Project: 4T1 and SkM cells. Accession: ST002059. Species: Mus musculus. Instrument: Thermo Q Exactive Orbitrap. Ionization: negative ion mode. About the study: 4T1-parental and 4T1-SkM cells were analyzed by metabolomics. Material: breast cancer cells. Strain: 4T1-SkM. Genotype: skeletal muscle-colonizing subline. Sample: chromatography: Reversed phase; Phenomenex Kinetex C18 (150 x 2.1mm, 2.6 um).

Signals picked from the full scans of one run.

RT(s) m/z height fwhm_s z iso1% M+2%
113 349.073 9.2e3 8 - - -
113 183.077 7.7e3 2 - - -
113 118.926 8.3e4 2 - - -
113 471.260 6.3e4 2 1 26 -
113 251.113 5.8e4 7 - - -
113 323.169 3.8e4 2 - - -
113 485.278 2.7e4 4 1 25 -
113 447.271 2.7e4 1 - - -
113 257.176 2.2e4 2 - - -
113 141.091 2.0e4 6 - - -
113 204.110 1.7e4 3 - - -
113 165.091 1.5e4 2 - - -
113 169.833 1.2e4 5 - - -
113 291.200 1.0e4 3 - - -
113 162.967 9.0e3 7 - - -
113 287.187 7.0e3 2 - - -
114 297.120 1.1e5 8 1 13 -
114 571.289 1.1e5 2 - - -
114 295.086 1.0e5 9 - - -
114 379.156 1.0e5 2 - - -
114 135.894 9.2e4 8 - - -
114 148.905 9.0e4 4 - - -
114 279.164 8.9e4 2 - - -
114 359.066 8.7e4 9 1 18 13
114 305.033 6.0e4 5 1 14 -
114 205.107 5.5e4 8 - - -
114 125.899 4.2e4 5 - - -
114 552.331 4.1e4 4 - - -
114 132.899 4.0e4 10 - - -
114 183.010 3.9e4 3 - - -
114 155.070 3.4e4 3 - - -
114 284.104 3.3e4 7 1 26 -
114 273.075 3.0e4 7 - - -
114 229.181 2.6e4 6 - - -
114 313.115 2.6e4 8 - - -
114 334.260 2.4e4 10 - - -
114 449.129 2.3e4 5 - - -
114 255.196 1.8e4 3 - - -
114 348.275 1.6e4 10 - - -
114 250.116 1.4e4 7 - - -
114 215.129 1.3e4 6 - - -
114 219.087 1.3e4 8 - - -
114 254.176 1.3e4 5 - - -
114 406.271 1.3e4 11 - - -
114 435.242 1.2e4 8 - - -
114 304.036 1.2e4 7 - - -
114 500.278 1.0e4 8 - - -
114 389.237 1.0e4 6 - - -
114 79.955 8.7e3 3 - - -
114 167.836 8.4e3 5 - - -
114 138.889 7.9e3 5 - - -
114 448.134 7.5e3 3 - - -
114 350.206 6.9e3 3 - - -
114 151.039 6.6e4 2 - - -
114 114.935 6.2e4 9 - - -
114 273.134 3.4e4 2 - - -
114 329.197 2.5e4 3 - - -
114 522.283 2.4e4 2 - - -
114 287.150 1.6e4 3 - - -
114 327.218 7.5e3 7 - - -
114 141.984 5.4e3 5 - - -
115 588.331 8.5e4 2 1 28 -
115 118.926 8.2e4 9 - - -
115 359.219 7.9e4 3 - - -
115 156.066 5.4e4 3 - - -
115 277.145 3.6e4 2 - - -
115 602.347 3.1e4 3 1 35 -
115 373.233 3.0e4 2 - - -
115 337.185 2.7e4 2 - - -
115 359.102 1.6e4 6 - - -
115 105.959 1.4e4 11 - - -
115 566.346 9.8e3 5 - - -
115 130.956 6.3e3 11 - - -
115 153.091 6.0e3 5 - - -
115 256.192 5.7e4 2 - - -
115 393.172 5.7e4 2 - - -
115 377.233 3.6e4 1 - - -
115 285.100 2.1e4 4 - - -
115 323.190 2.0e4 3 - - -
115 227.201 1.9e4 17 - - -
115 238.097 1.5e4 10 - - -
115 241.217 1.2e4 17 - - -
115 775.597 8.5e3 7 - - -
115 305.179 7.9e3 9 - - -
116 283.191 6.2e4 6 1 21 -
116 169.086 5.7e4 2 - - -
116 452.278 3.8e4 4 - - -
116 168.029 2.2e4 2 - - -
116 199.170 1.8e4 32 - - -
116 329.233 1.6e4 3 - - -
116 303.200 1.4e4 5 - - -
116 239.095 1.2e4 5 - - -
116 445.138 8.0e3 9 - - -
116 367.197 5.9e3 7 - - -
116 223.125 7.7e4 11 - - -
116 269.212 2.2e4 2 - - -
116 185.154 1.9e4 38 - - -
116 419.247 1.6e4 10 - - -
116 298.123 8.9e3 2 - - -
116 371.226 8.5e3 9 - - -
116 531.248 8.4e3 22 - - -
116 795.551 6.4e3 10 - - -
116 215.165 7.7e4 2 - - -
116 337.206 7.3e4 1 - - -
116 307.195 4.3e4 3 - - -
116 407.187 2.8e4 2 - - -
116 243.197 1.5e4 7 - - -
116 872.563 1.3e4 8 - - -
116 420.153 1.2e4 18 - - -
116 856.607 1.1e4 5 - - -
116 788.581 1.0e4 6 - - -
116 171.047 7.4e3 8 - - -
116 807.586 7.2e3 5 - - -
116 842.591 6.3e3 5 - - -
117 332.174 9.2e3 2 - - -
117 379.249 1.0e5 2 - - -
117 357.123 8.7e4 9 1 20 -
117 830.592 8.4e4 7 1 48 20
117 389.274 7.4e4 18 1 24 -
117 157.900 5.4e4 7 - - -
117 417.211 4.8e4 2 - - -
117 778.561 4.6e4 8 1 52 16
117 257.176 4.6e4 2 - - -
117 391.289 4.5e4 31 1 19 -
117 421.263 3.4e4 11 1 26 -
117 267.109 3.0e4 11 - - -
117 403.252 2.8e4 9 1 27 -
117 268.192 2.8e4 5 - - -
117 564.331 2.8e4 2 - - -
117 489.147 2.5e4 9 1 29 -
117 180.033 2.1e4 12 - - -
117 367.160 2.0e4 11 - - -
117 455.269 2.0e4 40 - - -
117 125.899 1.8e4 2 - - -
117 475.197 1.8e4 3 - - -
117 343.107 1.6e4 7 - - -
117 417.268 1.6e4 15 - - -
117 343.071 1.5e4 9 - - -
117 281.125 1.5e4 14 - - -
117 371.084 1.5e4 9 - - -
117 281.248 1.5e4 12 - - -
117 794.548 1.5e4 9 - - -
117 788.544 1.5e4 6 1 33 -
117 578.346 1.4e4 2 - - -
117 256.236 1.4e4 16 - - -
117 296.085 1.4e4 8 - - -
117 407.283 1.3e4 25 - - -
117 504.309 1.3e4 2 - - -
117 489.213 1.1e4 2 - - -
117 341.091 1.1e4 12 - - -
117 271.228 9.8e3 10 - - -
117 857.676 9.6e3 8 - - -
117 291.162 8.8e3 8 - - -
117 311.223 8.2e3 8 - - -
117 225.149 7.4e3 3 - - -
117 178.880 7.4e3 9 - - -
117 861.550 7.1e3 9 - - -
117 319.195 7.1e3 8 - - -
117 870.621 6.3e3 3 - - -
118 818.592 1.1e5 7 1 50 15
118 844.608 4.2e4 7 1 54 16
118 329.288 4.2e4 8 - - -
118 792.577 2.9e4 6 1 49 -
118 524.299 2.7e4 2 - - -
118 419.284 2.4e4 13 - - -
118 435.278 1.6e4 9 1 43 -
118 614.347 1.4e4 2 - - -
118 359.263 1.2e4 13 - - -
118 747.519 1.2e4 9 1 42 -
118 413.166 1.1e4 12 - - -
118 381.196 8.1e3 7 - - -
118 129.975 7.9e3 13 - - -
118 285.171 7.8e3 3 - - -
118 482.254 6.9e3 5 - - -
118 497.167 6.0e3 8 - - -
118 299.259 5.0e3 6 - - -
118 343.213 5.1e4 2 - - -
118 309.171 2.5e4 2 - - -
118 158.900 6.7e3 5 - - -
119 270.208 1.0e5 2 - - -
119 126.995 4.2e4 2 - - -
119 235.170 2.3e4 3 - - -
119 357.247 1.6e4 13 - - -
119 125.899 1.5e4 2 - - -
119 248.582 9.1e3 6 - - -
119 339.236 7.0e3 9 - - -
119 876.506 5.1e3 8 - - -
119 507.157 4.5e3 3 - - -
119 796.546 4.4e3 5 - - -
119 341.252 3.8e3 7 - - -
119 281.176 3.8e3 4 - - -
119 411.170 8.0e4 25 1 25 -
119 419.152 5.0e4 17 - - -
119 371.138 2.8e4 13 - - -
119 216.853 2.5e4 13 - - -
119 311.117 2.0e4 8 - - -
119 404.292 1.4e4 28 - - -
119 353.209 1.3e4 4 - - -
119 174.886 1.2e4 14 - - -
119 297.244 1.2e4 4 - - -
119 343.268 1.1e4 13 - - -
119 503.163 1.1e4 11 - - -
119 355.089 1.0e4 7 - - -
119 421.300 9.7e3 22 - - -
119 503.108 7.9e3 8 - - -
119 333.210 6.7e3 6 - - -
119 427.201 6.0e3 6 - - -
119 347.094 5.9e3 10 - - -
119 333.112 4.6e3 4 - - -
120 405.268 5.0e4 11 - - -
120 443.196 4.1e4 13 1 30 -
120 383.175 2.9e4 14 1 22 -
120 421.148 2.1e4 18 1 32 -
120 285.207 1.5e4 6 - - -
120 446.171 1.5e4 16 - - -
120 161.913 8.2e3 11 - - -
120 161.935 4.2e3 6 - - -
120 392.320 4.1e3 3 - - -
120 215.051 1.6e4 2 - - -
120 166.050 1.6e4 3 - - -
121 282.208 6.9e4 6 1 20 -
121 179.071 2.2e4 2 - - -
121 191.107 1.5e4 2 - - -
121 201.906 5.0e3 5 - - -
121 465.305 1.0e5 2 1 27 -
121 237.149 2.5e4 2 - - -
121 271.192 1.7e4 3 - - -
121 299.186 9.4e3 3 - - -
121 193.086 9.0e3 3 - - -
121 153.091 4.8e3 2 - - -
121 391.270 3.3e3 15 - - -
122 223.028 8.1e4 2 - - -
122 286.203 5.1e4 2 - - -
122 241.056 4.2e4 2 - - -
122 405.045 3.8e4 2 - - -
122 167.107 2.2e4 2 - - -
122 285.065 1.8e4 2 - - -
122 272.187 1.6e4 2 - - -
122 125.899 7.7e3 3 - - -
122 349.091 4.4e3 3 - - -
122 862.552 3.3e3 5 - - -
122 251.165 3.2e3 5 - - -
122 222.103 3.2e3 4 - - -
122 401.141 2.2e3 4 - - -
122 445.187 3.5e4 2 - - -
122 431.171 3.1e4 2 - - -
122 229.144 3.1e4 2 - - -
122 355.107 4.6e3 7 - - -
122 447.172 4.5e3 10 - - -
123 365.023 4.3e4 2 - - -
123 309.041 3.1e4 2 - - -
123 284.195 4.2e3 3 - - -
123 331.249 3.7e3 5 - - -
123 239.129 6.1e4 2 1 13 -
123 887.565 1.2e4 9 1 64 -
123 195.138 8.6e3 2 - - -
124 223.134 1.8e4 2 - - -
124 489.213 1.5e4 3 - - -
124 180.066 7.0e3 3 - - -
124 885.550 5.1e3 7 - - -
124 296.223 5.0e3 4 - - -
124 913.581 4.8e3 6 - - -
124 501.110 4.4e3 9 - - -
124 267.233 2.7e3 5 - - -
124 327.273 2.0e3 7 - - -
124 243.196 2.8e4 2 - - -
124 475.198 1.9e4 3 - - -
124 169.123 1.3e4 4 - - -
124 313.239 1.2e4 3 - - -
124 611.404 4.9e3 4 - - -
124 504.165 4.3e3 4 - - -
124 243.160 4.1e3 3 - - -
124 397.236 2.5e3 5 - - -
125 445.200 1.1e5 2 - - -
125 371.244 8.9e3 2 - - -
126 487.419 6.1e4 2 - - -
126 211.133 4.9e4 2 - - -
126 565.396 1.6e4 2 - - -
126 255.197 1.4e4 2 - - -
126 384.177 5.6e3 5 - - -
126 358.250 2.8e3 3 - - -
126 194.082 2.7e4 2 - - -
126 335.223 2.5e3 3 - - -
127 397.283 5.0e4 2 - - -
127 383.268 4.5e4 2 - - -
127 90.008 3.3e4 3 - - -
127 277.181 8.1e3 2 - - -
127 413.197 4.5e3 3 - - -
127 431.176 3.1e3 7 - - -
128 225.149 2.2e4 3 - - -
128 521.171 1.8e4 3 - - -
128 281.212 1.4e4 3 - - -
128 315.254 9.2e3 3 - - -
128 140.024 4.8e3 6 - - -
128 417.173 2.4e3 4 - - -
128 355.089 2.0e3 3 - - -
129 257.176 9.0e4 2 - - -
129 313.079 5.6e4 2 - - -
129 299.223 4.3e3 3 - - -
129 138.889 3.1e3 9 - - -
129 418.270 1.8e3 2 - - -
129 183.138 6.5e3 4 - - -
129 119.946 2.3e3 3 - - -
130 298.156 1.7e3 5 - - -
130 501.435 3.6e4 2 - - -
130 141.019 1.9e4 10 - - -
130 237.089 3.9e3 3 - - -
130 239.165 3.6e3 3 - - -
130 185.082 3.3e3 5 - - -
130 140.045 3.3e3 6 - - -
130 532.250 2.7e3 17 - - -
130 85.028 2.5e3 4 - - -
131 122.023 2.9e3 4 - - -
132 319.228 5.6e4 2 1 20 -
132 295.228 3.2e4 2 - - -
132 271.228 2.5e4 3 - - -
132 479.118 3.9e3 8 - - -
132 405.285 2.9e3 9 - - -
132 130.991 2.9e3 5 - - -
132 345.283 2.2e3 5 - - -
132 527.200 2.2e3 4 - - -
132 221.154 2.6e4 2 - - -
132 269.212 2.5e4 5 1 13 -
132 313.239 1.1e4 5 - - -
132 180.923 4.0e3 11 - - -
133 92.024 9.6e4 3 - - -
133 90.008 9.2e4 3 - - -
133 108.019 4.5e4 5 - - -
133 116.024 4.0e4 3 - - -
133 122.035 3.8e4 4 - - -
133 91.029 3.8e4 3 - - -
133 93.008 3.4e4 3 - - -
133 104.024 3.4e4 5 - - -
133 117.019 3.2e4 3 - - -
133 147.030 3.0e4 3 - - -
133 120.019 2.8e4 4 - - -
133 102.008 2.1e4 3 - - -
133 107.024 2.0e4 3 - - -
133 155.035 1.9e4 4 - - -
133 69.008 1.8e4 3 - - -
133 65.013 1.6e4 3 - - -
133 89.013 1.6e4 6 - - -
133 159.030 1.6e4 4 - - -
133 143.035 1.6e4 3 - - -
133 170.046 1.6e4 5 - - -
133 132.019 1.6e4 3 - - -
133 118.003 1.4e4 5 - - -
133 82.028 1.3e4 3 - - -
133 94.003 1.3e4 4 - - -
133 161.046 1.3e4 7 - - -
133 66.008 1.3e4 5 - - -
133 82.040 1.3e4 4 - - -
133 145.014 1.2e4 5 - - -
133 133.014 1.2e4 3 - - -
133 156.030 1.2e4 8 - - -
133 345.244 1.1e4 2 - - -
133 124.014 1.1e4 5 - - -
133 184.062 1.1e4 4 - - -
133 80.024 1.0e4 6 - - -
133 146.035 1.0e4 5 - - -
133 182.046 1.0e4 5 - - -
133 169.051 9.8e3 5 - - -
133 135.030 9.4e3 3 - - -
133 105.044 9.4e3 9 - - -
133 168.031 8.9e3 7 - - -
133 174.041 8.6e3 4 - - -
133 186.041 8.2e3 5 - - -
133 80.000 7.5e3 3 - - -
133 119.024 7.4e3 7 - - -
133 158.035 7.0e3 3 - - -
133 65.997 6.9e3 9 - - -
133 130.027 6.9e3 9 - - -
133 144.043 6.2e3 4 - - -
133 188.057 6.1e3 7 - - -
133 187.062 6.0e3 6 - - -
133 67.029 5.9e3 5 - - -
133 209.058 5.6e3 4 - - -
133 138.030 5.3e3 13 - - -
133 136.014 5.3e3 4 - - -
133 202.073 5.0e3 3 - - -
133 132.030 4.9e3 5 - - -
133 157.015 4.9e3 7 - - -
133 200.057 4.8e3 6 - - -
133 98.035 4.6e3 5 - - -
133 197.057 4.6e3 4 - - -
133 160.051 4.4e3 6 - - -
133 132.038 4.4e3 3 - - -
133 129.032 3.8e3 9 - - -
133 105.018 3.7e3 6 - - -
133 75.007 3.3e3 5 - - -
133 383.258 3.3e3 13 - - -
133 135.019 3.3e3 7 - - -
134 125.899 6.9e3 8 - - -
134 344.174 6.2e3 17 - - -
134 134.071 5.8e3 10 - - -
134 197.154 4.3e3 6 - - -
134 226.801 3.3e3 7 - - -
134 194.905 2.4e3 10 - - -
134 427.182 5.3e3 21 - - -
134 522.392 3.5e3 4 - - -
